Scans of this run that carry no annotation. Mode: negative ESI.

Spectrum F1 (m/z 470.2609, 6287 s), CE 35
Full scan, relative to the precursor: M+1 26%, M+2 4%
Mass,Abundance
426.3016,1.00
451.4463,0.19
452.3746,0.08
449.5377,0.06
423.7781,0.06
455.3814,0.04
394.4695,0.03
411.8569,0.02
203.9801,0.02
313.7006,0.01
461.3787,0.01
441.2411,0.01
407.8385,0.01
410.4363,0.01
387.1117,0.01
427.7742,0.01

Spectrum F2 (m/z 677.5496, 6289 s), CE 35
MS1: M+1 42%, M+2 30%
Mass,Abundance
632.1641,1.00
633.9401,0.39
597.7714,0.38
660.1861,0.31
646.2617,0.27
650.6998,0.24
615.7410,0.23
661.0483,0.22
440.4113,0.20
616.9771,0.20
560.3179,0.18
224.0544,0.17
506.4528,0.17
464.4033,0.17
661.7000,0.16
568.3732,0.13
593.0873,0.13
594.3663,0.13
559.6674,0.13
436.2862,0.12
318.0554,0.12
584.3931,0.11
230.1490,0.10
521.4127,0.10
628.4672,0.09
556.8248,0.09
243.2337,0.09
632.8724,0.08
455.4032,0.08
383.2354,0.08
262.2465,0.08
636.4399,0.08
488.7191,0.08
554.8212,0.08
598.7989,0.07
606.6432,0.06

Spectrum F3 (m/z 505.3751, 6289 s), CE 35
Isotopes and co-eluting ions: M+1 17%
Mass,Abundance
459.5382,1.00
487.2138,0.10
461.5226,0.07
445.6953,0.05
489.3705,0.03
505.3788,0.02
469.3224,0.02
253.0866,0.02
460.8031,0.02
223.1335,0.02
437.2735,0.01
429.0048,0.01
291.2001,0.01
317.3040,0.01
325.0706,0.01
303.1229,0.01
441.7884,0.01
443.8683,0.01

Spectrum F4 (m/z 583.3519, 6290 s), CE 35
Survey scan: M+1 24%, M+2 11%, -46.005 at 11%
Mass,Abundance
565.1362,1.00
555.2072,0.34
529.3317,0.32
551.5293,0.31
499.5347,0.26
511.5432,0.25
330.1077,0.22
537.4083,0.21
510.3600,0.20
393.2771,0.20
521.6653,0.20
485.7154,0.18
467.4914,0.16
507.7233,0.16
497.5261,0.15
549.3965,0.15
271.3214,0.14
539.6758,0.13
519.4975,0.12
412.4606,0.11
526.8484,0.11
371.3405,0.11
479.3491,0.09
508.4421,0.09
545.3145,0.08
523.6978,0.08
384.0417,0.08
481.4399,0.07
471.9470,0.07
527.5978,0.07
501.1931,0.07
391.3314,0.07
311.2117,0.06
301.0817,0.06
327.9785,0.06
525.2772,0.06

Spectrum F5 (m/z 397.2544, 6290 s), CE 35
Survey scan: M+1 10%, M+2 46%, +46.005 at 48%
Mass,Abundance
343.3766,1.00
325.3983,0.70
351.3254,0.56
377.3076,0.23
353.0260,0.17
309.1688,0.13
329.2861,0.12
317.2659,0.11
339.4149,0.08
319.2652,0.06
333.2377,0.05
214.9805,0.04
311.7885,0.04
297.3129,0.03
380.2471,0.03
361.4362,0.03
260.1718,0.03
291.2412,0.03
355.2272,0.03
219.2057,0.03
363.1277,0.03
251.0688,0.03
131.8874,0.02
331.2415,0.02
192.8991,0.02
353.9023,0.01
281.2780,0.01
229.8932,0.01
196.8970,0.01

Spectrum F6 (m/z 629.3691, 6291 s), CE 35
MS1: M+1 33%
Mass,Abundance
611.4901,1.00
547.4089,0.01

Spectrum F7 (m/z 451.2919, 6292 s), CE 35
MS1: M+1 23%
Mass,Abundance
405.3824,1.00
433.2410,0.05
415.2962,0.05
383.1640,0.02
389.3882,0.01

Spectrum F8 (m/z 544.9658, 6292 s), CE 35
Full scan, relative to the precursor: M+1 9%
Mass,Abundance
481.1588,1.00
500.5562,0.18
526.3687,0.10
499.2320,0.09
477.3934,0.07
527.6644,0.05
269.2701,0.05
491.5484,0.04
458.9786,0.03
402.3099,0.03
498.2869,0.03
472.4977,0.03
503.4877,0.03
482.4786,0.03
405.7388,0.03
292.2978,0.03
457.3506,0.03
327.2152,0.02
528.4427,0.02
501.5287,0.02
474.4673,0.02
415.6704,0.02
271.2815,0.02
395.6584,0.02
380.6695,0.02
517.3918,0.01
393.3161,0.01
261.9293,0.01
448.3483,0.01
253.0690,0.01

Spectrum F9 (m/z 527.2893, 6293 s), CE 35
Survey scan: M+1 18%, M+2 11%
Mass,Abundance
509.5099,1.00
510.3382,0.31
483.2171,0.10
466.4805,0.09
498.4528,0.09
481.5319,0.08
389.3899,0.08
491.5980,0.06
424.9315,0.06
223.1098,0.06
361.1440,0.05
267.1114,0.05
271.1372,0.05
489.3494,0.05
199.1648,0.04
287.0917,0.04
497.2078,0.04
242.9660,0.04
274.1588,0.04
373.1207,0.04
345.4283,0.04
453.2999,0.03
469.7455,0.03
273.1017,0.03
485.5621,0.02
415.8544,0.02
473.4055,0.02
268.9281,0.02
271.9384,0.01
319.1458,0.01
299.3582,0.01

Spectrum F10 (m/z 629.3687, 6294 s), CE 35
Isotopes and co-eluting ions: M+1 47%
Mass,Abundance
611.4756,1.00
581.4828,0.02
593.3405,0.02
547.1694,0.01
345.2546,0.01

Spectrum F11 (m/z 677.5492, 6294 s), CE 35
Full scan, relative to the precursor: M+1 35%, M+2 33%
Mass,Abundance
659.9694,1.00
646.5858,0.81
634.6106,0.67
597.4059,0.55
425.6821,0.35
615.7151,0.35
589.3245,0.28
492.4452,0.28
631.7681,0.26
616.9515,0.22
642.5660,0.21
333.4025,0.20
632.6739,0.20
591.7177,0.20
526.6812,0.18
496.4886,0.17
644.2241,0.15
617.9000,0.14
661.0319,0.14
464.1643,0.14
412.1725,0.13
531.3546,0.13
641.5739,0.13
353.1612,0.12
542.4122,0.12
498.0003,0.11
519.7112,0.10
614.1042,0.09
650.4821,0.08
622.5364,0.07
643.2499,0.07
566.5170,0.07
450.3607,0.06
466.5226,0.06
525.8676,0.06
516.4911,0.05

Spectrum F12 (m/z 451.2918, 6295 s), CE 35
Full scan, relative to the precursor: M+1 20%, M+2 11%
Mass,Abundance
405.4839,1.00
433.4362,0.06
407.4733,0.04
389.4655,0.04
415.1143,0.02
282.2782,0.01

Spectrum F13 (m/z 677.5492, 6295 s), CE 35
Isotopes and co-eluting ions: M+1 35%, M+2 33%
Mass,Abundance
633.2446,1.00
661.8214,0.94
603.5523,0.59
597.9760,0.46
661.1023,0.46
595.7254,0.32
591.4708,0.28
621.3962,0.26
535.6751,0.26
604.9938,0.25
663.5001,0.25
607.8440,0.22
534.0847,0.21
615.5278,0.21
489.3505,0.19
665.2009,0.19
249.1470,0.18
537.3126,0.18
620.6721,0.17
573.2573,0.17
224.9742,0.16
616.1332,0.15
315.0817,0.15
511.4028,0.15
459.1815,0.13
623.4987,0.13
651.9590,0.13
643.4147,0.11
611.6065,0.11
617.5585,0.11
641.6974,0.10
635.1599,0.10
557.4322,0.10
636.2553,0.09
589.7799,0.09
578.3688,0.07

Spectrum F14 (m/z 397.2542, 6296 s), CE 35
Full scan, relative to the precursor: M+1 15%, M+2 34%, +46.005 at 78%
Mass,Abundance
325.3543,1.00
343.3239,0.99
353.3082,0.35
351.4219,0.32
379.2351,0.28
377.3246,0.16
311.2509,0.11
245.1922,0.08
185.0070,0.08
337.3971,0.06
205.8728,0.06
259.2447,0.05
361.3983,0.04
359.2260,0.04
391.1579,0.04
380.0739,0.04
303.8222,0.04
329.3758,0.03
354.2465,0.03
369.3007,0.03
313.0747,0.03
382.0538,0.02
230.8745,0.02
209.2236,0.02
336.7503,0.02
273.1149,0.02
197.0176,0.02
339.2838,0.02
317.1549,0.02
381.2628,0.02
184.2004,0.02
369.9253,0.02
234.8932,0.01
378.3229,0.01
271.3099,0.01
251.2953,0.01

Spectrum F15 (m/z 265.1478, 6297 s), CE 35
Mass,Abundance
96.8659,1.00
247.1015,0.02

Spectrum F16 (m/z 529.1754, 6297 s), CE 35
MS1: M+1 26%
Mass,Abundance
511.1613,1.00
497.2630,0.82
479.1581,0.47
255.1861,0.27
486.5893,0.21
511.8371,0.21
493.1659,0.20
459.4007,0.18
484.6972,0.18
482.8240,0.17
510.2375,0.17
455.3958,0.16
432.4861,0.15
390.8459,0.15
449.2307,0.15
381.3729,0.13
453.6866,0.13
501.6600,0.13
365.2008,0.13
499.7484,0.12
435.3322,0.12
458.2204,0.11
485.9055,0.10
507.3124,0.09
239.2898,0.08
354.2022,0.08
451.1842,0.08
366.1483,0.08
371.3318,0.08
183.0954,0.08
223.1406,0.07
496.2439,0.07
261.2838,0.07
357.1506,0.07
271.2780,0.06
471.1362,0.06

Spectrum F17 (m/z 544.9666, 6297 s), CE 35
Mass,Abundance
480.9968,1.00
500.3918,0.45
527.5236,0.23
498.2856,0.12
269.1683,0.11
501.3493,0.10
526.3589,0.10
491.4686,0.09
459.7031,0.09
529.8154,0.08
508.2505,0.07
482.5327,0.06
453.0447,0.05
465.3003,0.05
508.9058,0.05
393.3353,0.05
403.2937,0.05
457.2411,0.05
490.4910,0.04
517.4861,0.04
471.2933,0.04
443.1710,0.03
205.0635,0.03
488.1545,0.03
217.1005,0.03
506.2289,0.03
485.1059,0.03
356.1587,0.02
323.3264,0.02
279.0964,0.02
499.3650,0.02
502.3213,0.02
528.4310,0.01
405.1276,0.01
379.6617,0.01
401.4547,0.01

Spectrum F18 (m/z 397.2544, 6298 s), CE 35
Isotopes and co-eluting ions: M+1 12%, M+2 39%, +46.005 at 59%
Mass,Abundance
325.2845,1.00
379.2911,0.60
353.3581,0.29
361.3804,0.19
369.2894,0.13
213.2019,0.11
228.7862,0.09
241.1458,0.07
327.2643,0.07
359.1750,0.07
323.3889,0.07
354.0798,0.06
293.3012,0.05
319.3809,0.05
332.2700,0.04
247.1909,0.04
311.2682,0.04
130.0572,0.03
333.0607,0.03
131.0835,0.03
215.1648,0.03
281.1027,0.03
261.2197,0.03
382.2178,0.03
245.2576,0.02
333.9990,0.02
162.8848,0.02
276.9423,0.01
271.2844,0.01

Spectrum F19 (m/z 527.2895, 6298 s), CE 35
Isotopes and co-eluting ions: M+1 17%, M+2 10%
Mass,Abundance
509.3734,1.00
510.4426,0.25
483.0441,0.11
481.2407,0.09
499.4421,0.09
491.1812,0.09
303.2740,0.08
225.1141,0.08
463.1279,0.07
383.2049,0.06
186.9301,0.06
343.3892,0.06
387.0916,0.05
413.1716,0.05
205.2407,0.04
397.0376,0.04
486.7228,0.04
467.3076,0.04
459.4761,0.04
358.0320,0.03
385.2803,0.02
451.7216,0.02
484.5302,0.02
179.0499,0.02
489.0070,0.01
391.3286,0.01

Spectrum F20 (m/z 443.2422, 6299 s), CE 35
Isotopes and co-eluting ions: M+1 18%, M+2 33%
Mass,Abundance
399.4712,1.00
425.3087,0.81
407.2983,0.76
398.3820,0.43
369.1451,0.28
396.7359,0.22
353.3655,0.21
355.8571,0.19
355.0896,0.15
424.3395,0.15
293.3449,0.14
381.2675,0.12
363.2813,0.12
359.1665,0.12
370.2758,0.11
371.0848,0.11
255.1775,0.11
402.2833,0.09
397.4142,0.08
341.2325,0.08
404.7943,0.08
349.4288,0.05
295.3405,0.05
217.1445,0.05
291.0132,0.04
175.9172,0.04
271.0253,0.04
237.1027,0.04
339.2230,0.03
367.3273,0.03
219.1988,0.03
411.3432,0.02
360.1080,0.02
343.3849,0.02

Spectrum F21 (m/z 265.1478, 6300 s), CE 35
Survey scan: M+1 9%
Mass,Abundance
96.9383,1.00
221.1897,0.02

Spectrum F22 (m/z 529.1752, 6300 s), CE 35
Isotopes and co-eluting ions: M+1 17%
Mass,Abundance
497.3447,1.00
512.3456,0.64
511.1981,0.47
435.2393,0.44
485.5812,0.31
169.2089,0.21
479.2453,0.21
453.4303,0.18
499.7109,0.17
460.6750,0.17
297.0507,0.16
299.2667,0.15
492.5070,0.15
461.8937,0.15
458.0508,0.14
493.4470,0.13
290.2324,0.12
513.4649,0.12
483.5411,0.12
337.4131,0.11
443.2291,0.10
343.1339,0.10
445.3605,0.09
415.2838,0.09
416.2651,0.08
242.0294,0.08
430.5039,0.07
229.2813,0.07
472.5621,0.06
333.3360,0.06
281.2309,0.06
255.2977,0.06
271.3021,0.05
291.0298,0.05
325.3512,0.05
471.3837,0.05

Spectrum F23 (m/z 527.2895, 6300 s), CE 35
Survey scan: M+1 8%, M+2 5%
Mass,Abundance
509.3820,1.00
442.8680,0.24
510.5471,0.11
481.5839,0.09
459.4045,0.09
262.0930,0.08
467.3156,0.07
281.0748,0.07
491.4352,0.07
483.2581,0.06
463.3702,0.05
394.9034,0.05
243.1108,0.05
525.5103,0.05
495.2833,0.04
300.2021,0.04
465.8893,0.03
513.4009,0.03
271.9918,0.03
523.2655,0.03
388.4534,0.03
521.6469,0.03
511.8835,0.02
263.1442,0.02
273.1399,0.02
452.4373,0.02
469.4681,0.01

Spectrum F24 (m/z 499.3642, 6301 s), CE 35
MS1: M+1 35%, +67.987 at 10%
Mass,Abundance
255.2267,1.00
261.2256,0.74
243.1422,0.50
187.0583,0.22
481.5847,0.14
425.5023,0.09
169.0866,0.06
453.4297,0.05
480.5760,0.02
224.8674,0.02
471.5234,0.02
463.4801,0.02
457.6651,0.02
276.0449,0.02
483.4900,0.02
390.2462,0.01
455.5594,0.01
233.0755,0.01
415.2664,0.01
341.1877,0.01
469.1440,0.01

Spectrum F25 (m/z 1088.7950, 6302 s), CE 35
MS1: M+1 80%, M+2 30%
Mass,Abundance
1043.5768,1.00
758.3154,0.22
759.4467,0.07
713.5743,0.05
789.6610,0.04
1048.8779,0.03
712.5906,0.03
908.7708,0.02
378.0330,0.02
1044.2771,0.01

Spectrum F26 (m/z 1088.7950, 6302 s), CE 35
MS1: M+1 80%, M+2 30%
Mass,Abundance
1044.7008,1.00
1043.7529,0.89
759.1682,0.31
1025.9471,0.21
760.4226,0.19
836.7358,0.19
1080.9211,0.10
712.8152,0.08
713.6543,0.07
714.6709,0.06

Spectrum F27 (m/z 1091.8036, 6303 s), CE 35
Mass,Abundance
1045.6758,1.00
1030.8916,0.14
1047.3389,0.11
1017.7620,0.09
758.3500,0.08

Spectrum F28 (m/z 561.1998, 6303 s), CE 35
Mass,Abundance
543.5389,1.00
552.1761,0.87
517.1580,0.65
499.1177,0.34

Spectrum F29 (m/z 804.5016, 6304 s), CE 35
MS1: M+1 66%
Mass,Abundance
760.5938,1.00
759.3671,0.11
777.8895,0.05
788.4301,0.01
475.5005,0.01

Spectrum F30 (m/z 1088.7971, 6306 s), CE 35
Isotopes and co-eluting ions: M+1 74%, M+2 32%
Mass,Abundance
1043.9827,1.00
1043.3308,0.55
758.3378,0.19
1066.1852,0.17
712.5569,0.14
759.3163,0.08
713.5438,0.06
1004.3899,0.04
1025.0239,0.04
696.7023,0.04
1045.2155,0.02
999.4052,0.02
1023.0591,0.01

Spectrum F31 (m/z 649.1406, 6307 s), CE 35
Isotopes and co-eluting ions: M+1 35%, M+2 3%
Mass,Abundance
605.2498,1.00
603.1862,0.13
575.0635,0.08
457.1766,0.03
593.0971,0.02
622.5980,0.02
448.7173,0.02
352.8002,0.01
589.3327,0.01
503.3868,0.01

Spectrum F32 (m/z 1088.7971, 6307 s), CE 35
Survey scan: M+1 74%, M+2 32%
Mass,Abundance
1044.5249,1.00
759.6597,0.34
760.5057,0.31
758.5577,0.19
1043.5614,0.14
714.6063,0.11
1067.3188,0.06
917.4194,0.05
1028.9158,0.04
1045.2571,0.01

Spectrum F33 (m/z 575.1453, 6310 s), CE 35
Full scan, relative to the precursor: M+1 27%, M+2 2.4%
Mass,Abundance
531.1373,1.00
501.1551,0.19
519.1636,0.04
457.3584,0.03
487.1934,0.02
529.1602,0.01
475.1658,0.01
429.1736,0.01

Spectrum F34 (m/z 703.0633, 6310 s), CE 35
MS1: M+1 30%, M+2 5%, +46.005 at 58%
Mass,Abundance
617.1384,1.00
659.1232,0.21
635.0898,0.11
658.4092,0.03
660.1588,0.02
679.9030,0.02
680.5976,0.02
638.3226,0.01
637.6354,0.01
681.2676,0.01

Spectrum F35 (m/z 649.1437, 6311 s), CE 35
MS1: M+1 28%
Mass,Abundance
605.2030,1.00
602.8493,0.31
627.4177,0.17
625.5259,0.17
606.2164,0.16
603.7081,0.13
604.5539,0.12
616.7490,0.09
607.2521,0.09
558.7416,0.09
626.4252,0.08
575.2018,0.07
622.6934,0.06
630.5116,0.06
617.4087,0.05
583.5460,0.04
640.8311,0.04
631.1802,0.04
611.2749,0.04
618.2886,0.04
592.8218,0.03
540.5614,0.03
589.5239,0.03
574.5092,0.03
588.2701,0.03
619.7067,0.03
560.8167,0.03
468.7430,0.02
511.1580,0.02
559.4864,0.02
639.7654,0.02
623.6350,0.02
547.1608,0.02
357.1692,0.01
573.5338,0.01
239.0528,0.01

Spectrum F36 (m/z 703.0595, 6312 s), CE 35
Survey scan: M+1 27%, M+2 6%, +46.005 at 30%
Mass,Abundance
617.0988,1.00
659.1014,0.23
635.0250,0.12
658.3638,0.04
679.7397,0.03
680.6252,0.02
659.9553,0.02
634.1801,0.02
556.8622,0.02
681.2336,0.01
638.2527,0.01

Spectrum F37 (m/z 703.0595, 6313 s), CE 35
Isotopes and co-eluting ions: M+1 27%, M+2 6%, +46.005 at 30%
Mass,Abundance
617.1569,1.00
618.2009,0.83
660.1221,0.29
659.1533,0.28
635.1022,0.18
636.0829,0.11
658.4159,0.04
680.7343,0.04
681.6175,0.03
638.0363,0.02
661.0195,0.02
629.7532,0.02
425.2330,0.02
672.9619,0.02
613.7308,0.02
638.6465,0.02
657.3301,0.02
485.2723,0.02
558.0828,0.02
678.2186,0.01
679.4037,0.01
614.7075,0.01
663.8680,0.01

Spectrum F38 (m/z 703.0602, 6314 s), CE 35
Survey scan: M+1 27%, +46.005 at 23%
Mass,Abundance
617.1581,1.00
659.0323,0.31
635.0948,0.15
616.5274,0.10
680.3669,0.04
634.1221,0.02
485.1934,0.01
612.5721,0.01
657.2000,0.01
638.2029,0.01
556.9209,0.01
681.1229,0.01
660.1553,0.01

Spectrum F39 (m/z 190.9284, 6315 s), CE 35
Mass,Abundance
146.8423,1.00

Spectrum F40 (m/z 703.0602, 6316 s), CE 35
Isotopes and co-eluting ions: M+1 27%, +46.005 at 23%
Mass,Abundance
618.2629,1.00
660.1111,0.46
617.1140,0.40
680.8935,0.25
635.9633,0.20
657.8227,0.12
613.8450,0.11
681.8664,0.10
659.1898,0.08
635.1074,0.07
672.9327,0.05
685.6836,0.05
432.7694,0.04
597.6524,0.04
629.6434,0.03
676.5633,0.03
667.1440,0.03
694.2675,0.03
599.8505,0.02
632.4084,0.02
642.6662,0.02
614.7524,0.02
674.5779,0.02
570.6234,0.02
650.7703,0.02
646.3813,0.02
620.8882,0.02
688.5587,0.02
645.7269,0.02
652.1508,0.02
425.2422,0.02
595.7030,0.01
641.8136,0.01
690.2336,0.01
570.0122,0.01
476.0457,0.01

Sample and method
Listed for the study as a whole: Petroselinum crispum, blank sample
Mass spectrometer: LTQ-FT (Thermo Fisher Scientific)
Run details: treatment: cultivation shelf grown, 15N labeled; cultivar: Paramount; tissue: root; organism: Petroselinum crispum
Project: LC-MS analysis of parsley
Repository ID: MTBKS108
